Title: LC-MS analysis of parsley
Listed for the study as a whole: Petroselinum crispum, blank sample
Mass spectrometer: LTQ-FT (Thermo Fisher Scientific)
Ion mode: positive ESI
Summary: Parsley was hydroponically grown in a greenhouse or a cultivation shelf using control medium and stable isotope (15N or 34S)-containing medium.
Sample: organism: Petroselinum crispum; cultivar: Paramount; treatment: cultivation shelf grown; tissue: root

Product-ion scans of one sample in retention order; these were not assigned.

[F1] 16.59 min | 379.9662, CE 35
336.0202 = 100
361.0496 = 4
305.3462 = 3
362.0582 = 2

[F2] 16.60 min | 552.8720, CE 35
423.1584 = 100
455.0372 = 31
422.0586 = 25
462.1652 = 15
212.9073 = 13
292.9710 = 11
517.5176 = 10
424.1830 = 10
228.1235 = 10
535.1373 = 10
508.3254 = 9
375.8732 = 9
443.9409 = 7
485.1603 = 7
381.1094 = 7
515.3821 = 7
305.3105 = 6
507.4794 = 6
379.0037 = 6
454.2546 = 6
481.3257 = 5
344.9560 = 5

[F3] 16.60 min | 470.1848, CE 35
341.0361 = 100
451.6955 = 82
425.9812 = 45
424.2284 = 43
338.0339 = 39
347.1882 = 32
259.0211 = 23
403.8508 = 22
380.4133 = 21
381.7036 = 20
368.9802 = 18
291.3199 = 18
262.0454 = 16
244.1556 = 14
408.4497 = 14
297.1306 = 12
335.9411 = 12
266.9174 = 8
409.9408 = 7
195.0766 = 7
289.8363 = 7
317.2701 = 7

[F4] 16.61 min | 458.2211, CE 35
249.9905 = 100
412.9627 = 45
362.2792 = 42
258.9864 = 42
328.9031 = 35
440.1086 = 26
368.2675 = 18
132.8553 = 15
350.2058 = 15
441.0197 = 14
294.9460 = 14
353.7059 = 12
376.8307 = 11
339.1312 = 10
283.2632 = 9
321.2397 = 8
351.2204 = 8
241.1552 = 7
341.1953 = 7
359.0641 = 7
398.1529 = 7
277.1995 = 6

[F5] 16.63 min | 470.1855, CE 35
341.1318 = 100
292.1241 = 41
294.9510 = 39
426.0981 = 35
424.2292 = 30
338.1487 = 29
261.9562 = 26
452.3424 = 23
335.9142 = 23
434.2330 = 14
372.1803 = 14
248.7653 = 14
384.3791 = 13
233.0408 = 11
260.0741 = 10
300.1064 = 10
162.0213 = 9
226.1971 = 9
258.1831 = 8
347.1080 = 7
258.9546 = 6
383.1583 = 6

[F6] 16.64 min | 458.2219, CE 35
250.0876 = 100
328.9675 = 68
294.7966 = 46
413.2244 = 45
440.2447 = 45
258.8849 = 36
395.1593 = 36
321.2242 = 30
441.1508 = 30
362.2490 = 28
360.1609 = 19
352.9969 = 18
367.4453 = 17
168.8756 = 15
353.7758 = 13
412.4734 = 12
325.7937 = 11
339.0267 = 11
410.4275 = 10
303.2084 = 9
160.8690 = 9
438.2682 = 9

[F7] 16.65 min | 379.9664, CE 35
336.0781 = 100
305.2920 = 5
361.1594 = 4
362.1972 = 3
251.0262 = 2

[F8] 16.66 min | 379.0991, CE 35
361.1846 = 100
305.3777 = 65
287.9600 = 25
289.0051 = 23
247.1791 = 22
317.1262 = 16
273.1172 = 12
335.1549 = 10
181.1392 = 10
343.2519 = 9
249.9034 = 8
306.1603 = 8
282.1151 = 6
319.3377 = 6
245.2859 = 5
130.1133 = 5
331.0968 = 4
204.1335 = 4
332.3925 = 4
362.0259 = 4
249.0070 = 3
303.1040 = 3

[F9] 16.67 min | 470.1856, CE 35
341.1758 = 100
424.1757 = 88
451.6992 = 66
337.6874 = 66
295.0101 = 51
262.3008 = 34
425.3459 = 31
434.1016 = 31
426.2396 = 29
308.1111 = 27
373.3553 = 25
257.9956 = 22
267.2401 = 21
459.4577 = 20
460.7252 = 19
243.9426 = 19
377.9693 = 17
278.2056 = 16
387.0540 = 13
422.1703 = 12
324.2571 = 9
353.1087 = 7

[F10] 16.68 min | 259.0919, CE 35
129.9655 = 100

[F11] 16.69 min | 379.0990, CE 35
361.2018 = 100
305.2484 = 58
332.9616 = 17
288.9604 = 17
288.0672 = 13
306.0856 = 12
343.1947 = 12
204.1832 = 12
245.0874 = 11
129.1684 = 11
249.0634 = 10
181.1519 = 10
247.0895 = 8
317.1601 = 8
314.3897 = 7
360.0222 = 7
330.8792 = 7
308.3717 = 7
230.9644 = 6
264.9921 = 5
246.0285 = 5
307.0649 = 4

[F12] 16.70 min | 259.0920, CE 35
130.0324 = 100

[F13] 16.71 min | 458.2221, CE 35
329.1019 = 100
250.1422 = 90
295.2231 = 51
324.1939 = 51
258.7130 = 44
413.3653 = 34
338.8636 = 34
362.3828 = 33
440.2906 = 20
429.7534 = 17
321.1873 = 17
323.2146 = 16
341.1763 = 15
325.9413 = 13
245.1798 = 13
391.6754 = 13
354.2918 = 12
389.8745 = 12
350.2490 = 11
304.2772 = 11
404.9188 = 9
425.4911 = 8

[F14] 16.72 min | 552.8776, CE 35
423.2400 = 100
535.2151 = 26
419.1451 = 19
479.4177 = 18
455.2314 = 16
537.4315 = 13
422.2504 = 13
424.2470 = 12
341.3246 = 12
404.8242 = 10
432.3107 = 9
262.8966 = 9
506.9517 = 8
463.2538 = 8
462.3941 = 7
438.7414 = 4
509.2535 = 4
226.0370 = 4
428.9261 = 3
417.0754 = 2

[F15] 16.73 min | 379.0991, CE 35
361.1538 = 100
305.2763 = 76
288.0186 = 68
305.9788 = 27
335.0258 = 17
343.0122 = 15
289.0296 = 14
247.1864 = 14
181.0627 = 14
273.1838 = 12
334.0587 = 10
129.0150 = 10
272.2760 = 10
302.1226 = 10
359.9376 = 10
332.3409 = 8
290.9141 = 8
314.8248 = 8
234.1030 = 8
236.9461 = 7
331.0356 = 4
307.1516 = 4

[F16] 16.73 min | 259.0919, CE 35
129.9470 = 100

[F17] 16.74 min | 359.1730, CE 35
313.1227 = 100
296.0111 = 98
341.2826 = 73
295.2118 = 68
340.3781 = 67
260.0641 = 21
294.1703 = 17
209.9014 = 15
342.0678 = 12
258.2480 = 11
115.1572 = 10
314.8962 = 7
184.9872 = 7
230.0606 = 6
226.0381 = 4
227.0221 = 4
208.8065 = 4
241.0769 = 4
297.3709 = 3
242.2369 = 3
330.7130 = 3
278.2856 = 3

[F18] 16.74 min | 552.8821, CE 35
423.1127 = 100
424.2411 = 27
455.0508 = 23
345.2158 = 16
534.8884 = 7
405.0991 = 7
283.2412 = 7
489.9208 = 7
448.6811 = 7
419.0894 = 6
389.7993 = 5
361.3411 = 5
382.0759 = 4
463.0627 = 4
462.1988 = 4
533.9916 = 4
273.1733 = 2
406.6878 = 2

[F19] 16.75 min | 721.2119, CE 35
703.0485 = 100
657.1589 = 95
587.0654 = 84
529.1985 = 78
591.7506 = 73
378.9745 = 66
515.3011 = 56
675.0418 = 56
374.4204 = 45
559.2485 = 45
463.1413 = 33

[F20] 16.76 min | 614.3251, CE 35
546.7446 = 100
431.9484 = 88
476.1998 = 75
302.9456 = 47
355.0310 = 45
447.5286 = 45
480.0151 = 44
553.3760 = 40
429.5044 = 32
452.3214 = 29
455.4200 = 19
485.3472 = 18
528.2228 = 17
596.5256 = 14
457.2234 = 14
597.5593 = 11
484.0834 = 11
569.7108 = 11

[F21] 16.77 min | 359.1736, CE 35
313.0129 = 100
295.9203 = 86
340.3865 = 56
259.9804 = 28
295.0174 = 27
259.0799 = 25
342.0468 = 22
294.0311 = 15
258.0778 = 11
209.0456 = 9
269.0323 = 8
149.9554 = 7
210.0435 = 6
285.1536 = 5
254.8183 = 5
242.1457 = 4
286.1948 = 4
180.0799 = 4
230.0298 = 3
276.9137 = 3
286.9642 = 3
106.0120 = 3

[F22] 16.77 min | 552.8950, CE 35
423.2219 = 100
534.6891 = 29
419.2559 = 25
455.0534 = 18
341.1654 = 13
422.0266 = 13
485.4095 = 11
379.2153 = 11
424.0847 = 7
312.8568 = 6
300.0086 = 6
382.4725 = 5
504.1000 = 4
507.2175 = 4
182.1982 = 3
271.0313 = 3
446.2638 = 3
210.9458 = 2
391.8405 = 2

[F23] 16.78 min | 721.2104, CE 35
408.0684 = 100
592.0894 = 78
586.9533 = 29
380.8909 = 21
379.2323 = 20
467.2265 = 19
498.7605 = 15
481.0062 = 15
304.8765 = 15
672.1863 = 14

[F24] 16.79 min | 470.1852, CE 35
453.9756 = 100
343.0824 = 93
450.0826 = 83
338.1918 = 70
426.0408 = 53
255.1973 = 50
374.3203 = 46
337.0941 = 46
453.0113 = 42
304.1592 = 41
381.0050 = 39
344.2873 = 34
280.1764 = 33
359.2709 = 30
196.9665 = 26
331.1829 = 24
309.8971 = 24
342.0659 = 24
308.3123 = 23
407.2823 = 23
368.1828 = 22
455.2365 = 20

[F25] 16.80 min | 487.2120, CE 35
147.0148 = 100
353.1856 = 24
358.1272 = 22
441.3384 = 17
382.9631 = 10
397.0507 = 10
450.0900 = 9
469.4868 = 8
354.4022 = 8
456.3253 = 8
435.8127 = 7
468.7713 = 7
443.2242 = 6
313.2542 = 6
395.0736 = 5
213.1168 = 5
356.8722 = 4
313.9566 = 3
407.0768 = 3
434.0316 = 3
325.2381 = 2
308.2390 = 2

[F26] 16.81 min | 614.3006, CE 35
485.1544 = 100
479.6656 = 86
552.0444 = 64
357.0703 = 64
595.9091 = 51
550.2928 = 50
354.8895 = 48
486.0903 = 46
436.0441 = 46
427.6830 = 45
273.2109 = 33
255.1101 = 32
366.2836 = 28
332.0493 = 26
465.0007 = 16
364.1473 = 16

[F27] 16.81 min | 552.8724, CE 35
423.2177 = 100
422.4822 = 24
424.0344 = 14
418.2848 = 14
515.7697 = 13
494.0574 = 12
533.4019 = 11
421.3538 = 10
455.0853 = 9
344.1354 = 8
401.3904 = 8
509.2516 = 6
416.9645 = 6
419.2766 = 6
381.3950 = 5
432.2607 = 5
377.1115 = 5
535.3086 = 4
372.0295 = 4
211.0674 = 4
360.0901 = 4
534.1262 = 4

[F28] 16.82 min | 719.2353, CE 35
615.1310 = 100
675.2115 = 77
530.0698 = 75
557.6124 = 61
244.8859 = 61
621.1558 = 55
673.7349 = 34
509.9226 = 33
527.3671 = 27
543.4894 = 22
585.0640 = 16

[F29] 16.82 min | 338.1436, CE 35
129.9928 = 100
291.9755 = 56
276.1242 = 23
320.0722 = 13
294.1787 = 9
208.7972 = 8
201.9473 = 7
293.2978 = 5
162.8223 = 4
176.1895 = 4
279.1980 = 3
273.7458 = 2

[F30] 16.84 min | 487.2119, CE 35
147.0625 = 100
357.9869 = 85
469.1199 = 65
397.0374 = 52
405.7213 = 30
353.1907 = 23
425.3488 = 14
295.2666 = 12
450.9770 = 11
389.9769 = 10
428.4527 = 10
205.0882 = 10
285.8865 = 9
313.1867 = 8
442.1261 = 8
288.9075 = 7
325.0505 = 6
381.0322 = 6
271.2996 = 6
372.3933 = 5
470.2874 = 5
386.0166 = 4

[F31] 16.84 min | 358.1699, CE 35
313.0269 = 100
295.9861 = 97
340.8936 = 60
341.8527 = 57
258.7820 = 43
340.2066 = 40
295.2980 = 38
259.8092 = 33
208.9091 = 15
114.9018 = 10
314.0144 = 4
254.8311 = 4
286.9973 = 4
298.2384 = 3
227.0496 = 3
116.0277 = 3
267.1777 = 3
164.2068 = 3
271.0322 = 3
184.9892 = 3
247.2478 = 2
330.9598 = 2

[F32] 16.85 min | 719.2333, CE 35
615.2152 = 100
551.4119 = 66
584.8763 = 63
541.2784 = 56
589.8971 = 54
669.8012 = 43
556.9055 = 35
587.1388 = 29
700.9371 = 26
622.6700 = 26
501.2340 = 20
573.4856 = 19
571.1396 = 19
397.0156 = 10

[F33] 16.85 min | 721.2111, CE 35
531.0064 = 100
586.9965 = 100
345.3472 = 25
690.7368 = 22
431.4664 = 22
445.2604 = 20
636.2969 = 16
379.1056 = 14

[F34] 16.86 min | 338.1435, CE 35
130.0799 = 100
291.9796 = 60
294.0570 = 19
319.9112 = 19
276.1931 = 14
220.0477 = 6
297.0164 = 5
291.1908 = 5
209.2062 = 4
320.9284 = 4
202.0573 = 4

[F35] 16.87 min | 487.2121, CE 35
147.0465 = 100
353.0859 = 51
397.1357 = 50
357.9259 = 34
469.4249 = 33
451.2453 = 20
311.0155 = 20
382.2841 = 20
468.6602 = 18
400.0108 = 14
420.3039 = 12
413.2252 = 12
440.9476 = 12
396.4427 = 10
425.3497 = 10
370.6573 = 9
383.4464 = 9
470.2547 = 8
415.0448 = 7
426.2764 = 7
312.9646 = 6
360.4395 = 5

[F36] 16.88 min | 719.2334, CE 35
615.0845 = 100
566.9979 = 66
405.3254 = 54
569.1137 = 44
377.0904 = 44
585.2141 = 31
511.0692 = 23
590.4044 = 21
263.0488 = 16
394.7550 = 11
583.2668 = 11

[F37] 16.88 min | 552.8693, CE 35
423.1218 = 100
535.2636 = 20
424.1248 = 18
455.0155 = 15
421.9227 = 14
515.4504 = 8
381.0901 = 5
376.2256 = 4
534.1678 = 4
463.3288 = 4
292.7445 = 4
407.0668 = 3
474.3173 = 3
508.8995 = 3
417.9617 = 2

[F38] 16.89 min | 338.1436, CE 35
129.9923 = 100
291.8495 = 61
276.1470 = 19
208.7818 = 9
201.9443 = 9
319.9865 = 6
163.0958 = 3
321.3752 = 3
225.8683 = 2

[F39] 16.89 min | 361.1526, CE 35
342.9905 = 100
326.0543 = 87
344.0643 = 67
280.1625 = 51
325.1275 = 50
271.1208 = 26
290.0840 = 16
307.8546 = 14
295.9859 = 9
295.0188 = 8
228.2220 = 7
288.9600 = 7
324.1690 = 6
314.3573 = 6
162.8564 = 6
128.1668 = 6
294.0649 = 5
316.1964 = 5
297.7609 = 5
210.7954 = 5
272.7137 = 5
198.0110 = 4

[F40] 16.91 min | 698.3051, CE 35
609.0988 = 100
536.1577 = 54
568.9656 = 51
534.9041 = 25
563.7337 = 12
504.1672 = 10

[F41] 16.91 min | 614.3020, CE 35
485.2007 = 100
534.1747 = 78
568.7493 = 62
596.4031 = 39
355.3325 = 38
422.2117 = 32
577.5410 = 24
483.6944 = 18
480.2084 = 17
550.2780 = 15
420.5155 = 9

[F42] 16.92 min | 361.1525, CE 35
325.9199 = 100
342.9299 = 99
343.9488 = 92
280.0659 = 50
325.2591 = 46
289.8841 = 26
271.0505 = 22
315.2090 = 12
342.1392 = 12
307.9857 = 11
288.7728 = 10
294.2979 = 10
317.0474 = 8
277.1224 = 6
259.0848 = 6
307.2799 = 5
256.8506 = 5
298.8687 = 5
247.1116 = 5
127.9945 = 4
276.1489 = 4
181.0573 = 4

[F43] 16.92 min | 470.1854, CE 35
301.9019 = 100
381.3733 = 84
342.1486 = 80
453.2879 = 73
338.3763 = 68
341.3303 = 57
339.1879 = 47
318.9356 = 45
425.2738 = 43
396.3144 = 33
353.0366 = 30
373.2314 = 30
309.1895 = 29
329.1758 = 26
261.7189 = 26
367.3434 = 19
406.1512 = 19
364.9001 = 19
296.0336 = 18
363.0206 = 16
355.1967 = 15
404.1490 = 14

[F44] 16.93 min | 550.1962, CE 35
421.1627 = 100
420.1981 = 51
485.0727 = 44
378.7831 = 37
462.3116 = 33
464.0383 = 33
501.3080 = 27
531.7371 = 18
403.4893 = 18
416.1234 = 18
299.9230 = 17
513.2889 = 15
478.3566 = 10
382.7298 = 9
479.5632 = 8
460.1389 = 8
532.4458 = 6
418.4226 = 5

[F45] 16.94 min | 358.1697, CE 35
324.9711 = 100
342.8150 = 72
324.1057 = 18
289.0347 = 15
342.0175 = 11
307.0409 = 10
276.7545 = 7
198.1263 = 6
341.2043 = 6
180.0025 = 5
258.8170 = 5
306.3802 = 5
126.9326 = 4
162.9640 = 4
296.1444 = 4
144.9028 = 4
296.9828 = 3
294.2209 = 3
288.3572 = 2

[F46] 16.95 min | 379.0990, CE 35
363.0793 = 100
337.1459 = 32
362.4430 = 19
219.0086 = 18
345.0709 = 17
201.0756 = 15
251.1031 = 14
319.0389 = 13
247.1748 = 8
336.3798 = 5
316.1853 = 5
291.0928 = 4
274.8621 = 4
263.1910 = 4
290.1048 = 2
112.0413 = 2
306.0880 = 2
234.0705 = 2

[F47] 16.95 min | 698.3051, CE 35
569.3159 = 100
274.0661 = 69
607.9617 = 68
655.0695 = 48
556.0551 = 46
652.0222 = 36
536.4216 = 31
600.2971 = 18
221.1609 = 14
680.4538 = 11

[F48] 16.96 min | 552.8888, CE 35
423.1190 = 100
535.0089 = 18
423.9810 = 17
455.4838 = 12
260.8146 = 11
467.3833 = 7
315.8815 = 6
449.1564 = 6
493.2376 = 5
456.5331 = 4
403.7625 = 4
341.3698 = 3
421.8244 = 3
378.0176 = 3
491.9864 = 3
294.1675 = 3
360.0498 = 2
450.2792 = 2
480.5259 = 2
438.0872 = 2
389.1511 = 2

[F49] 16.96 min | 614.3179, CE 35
563.3115 = 100
431.2945 = 42
541.4600 = 32
568.6833 = 32
468.4929 = 22
497.3761 = 16
493.0465 = 13
270.7177 = 9
539.3150 = 6
355.1688 = 6
440.1839 = 6
356.0820 = 5

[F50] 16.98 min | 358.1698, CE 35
324.8656 = 100
342.9208 = 78
288.9773 = 20
324.1195 = 17
342.0446 = 17
306.8074 = 14
295.9978 = 7
198.0420 = 7
162.9847 = 7
180.0295 = 6
276.8542 = 6
341.1102 = 5
126.9620 = 4
297.0006 = 4
295.0232 = 4
144.9580 = 4
314.1460 = 3

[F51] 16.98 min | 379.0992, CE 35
363.0419 = 100
337.0908 = 25
201.0179 = 25
218.9966 = 18
345.0978 = 13
319.0916 = 9
251.1658 = 9
335.9921 = 9
335.3064 = 9
362.0518 = 6
275.1750 = 5
248.9047 = 5
252.2119 = 4
247.2232 = 3
233.9901 = 3
263.0728 = 3
334.0322 = 2
290.7943 = 2

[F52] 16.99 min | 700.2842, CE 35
571.3956 = 100
570.1264 = 80
538.1496 = 48
656.2711 = 31
474.9924 = 23
448.2167 = 23
511.3210 = 21
565.9601 = 15

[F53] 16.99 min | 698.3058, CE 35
569.0200 = 100
506.3496 = 57
680.1641 = 45
538.3527 = 34
652.3035 = 20
452.1272 = 19
523.0517 = 19
564.2208 = 17

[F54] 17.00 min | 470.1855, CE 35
425.0789 = 100
452.9742 = 36
245.1240 = 32
454.3363 = 25
261.9100 = 24
399.1344 = 23
298.0814 = 18
295.7209 = 17
258.9685 = 17
340.8304 = 17
310.3794 = 14
381.0417 = 13
427.0305 = 13
277.1653 = 12
210.2223 = 11
328.9019 = 10
224.1753 = 10
374.0920 = 10
359.8657 = 9
357.1921 = 9
227.2502 = 8
379.1838 = 7

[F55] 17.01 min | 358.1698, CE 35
324.9434 = 100
342.8756 = 77
342.0183 = 16
324.1535 = 13
289.1393 = 13
307.0404 = 11
295.3509 = 7
341.3725 = 7
297.0529 = 6
314.1479 = 6
276.7765 = 6
179.9422 = 6
258.8365 = 6
198.0993 = 5
162.9915 = 5
296.1726 = 5
145.0088 = 4
306.3049 = 4
127.0218 = 3
259.9426 = 2
323.2609 = 2
275.9997 = 2

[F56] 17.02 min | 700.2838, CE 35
529.3430 = 100
448.0256 = 97
447.1769 = 48
527.2895 = 47
566.0982 = 29
682.1652 = 22
570.8734 = 15

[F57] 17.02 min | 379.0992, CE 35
363.0498 = 100
201.0243 = 32
337.0879 = 29
335.9950 = 20
251.1397 = 19
219.0257 = 19
362.0407 = 17
345.0284 = 15
275.0959 = 9
290.9865 = 9
305.9241 = 9
300.2044 = 8
277.0684 = 7
246.9799 = 6
319.1551 = 6
274.1709 = 6
257.0550 = 4
334.3829 = 4
350.0579 = 3
263.0649 = 3
352.2673 = 3
252.0249 = 2

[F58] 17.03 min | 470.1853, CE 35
425.2944 = 100
342.0497 = 83
453.1739 = 82
409.2304 = 45
389.7447 = 43
339.2103 = 40
309.2717 = 39
328.9802 = 36
321.1015 = 30
341.1188 = 29
290.1489 = 27
269.7228 = 27
411.4314 = 25
430.2143 = 24
381.0508 = 22
276.0297 = 21
399.2568 = 20
424.2502 = 18
374.3737 = 17
426.8911 = 17
295.2387 = 16
262.8624 = 14

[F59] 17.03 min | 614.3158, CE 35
484.8084 = 100
596.5272 = 33
352.9921 = 31
595.7940 = 28
392.1507 = 27
441.9089 = 22
270.0618 = 19
302.7567 = 16
439.0535 = 14
356.1102 = 14
414.3705 = 13
521.2759 = 11
355.3034 = 10
448.0594 = 9
567.4604 = 7

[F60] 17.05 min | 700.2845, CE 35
478.5451 = 100
682.1769 = 80
437.7584 = 74
570.6087 = 47
513.5081 = 41
653.8177 = 25

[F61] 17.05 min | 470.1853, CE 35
343.0852 = 100
454.1822 = 90
453.4135 = 48
400.1284 = 38
337.8418 = 31
358.1632 = 27
283.2574 = 26
135.9360 = 23
203.2184 = 21
435.2597 = 20
341.7437 = 17
425.1554 = 15
239.1495 = 12
280.1287 = 11
325.1484 = 11
362.0828 = 11
388.9619 = 10
374.1154 = 9
375.8096 = 8
360.0828 = 8
339.1719 = 8
310.1946 = 7

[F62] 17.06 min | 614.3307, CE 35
567.8914 = 100
485.3282 = 86
422.2511 = 59
443.9083 = 32
516.2578 = 32
368.1819 = 27
270.8141 = 23
429.9896 = 22
474.4599 = 20
255.9868 = 15
411.2438 = 14

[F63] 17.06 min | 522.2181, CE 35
182.1236 = 100
393.1812 = 33
164.9963 = 12
391.8944 = 7
388.4797 = 4
325.0958 = 3
343.0184 = 3
330.9026 = 3
434.6679 = 3
358.2825 = 2
406.0895 = 2
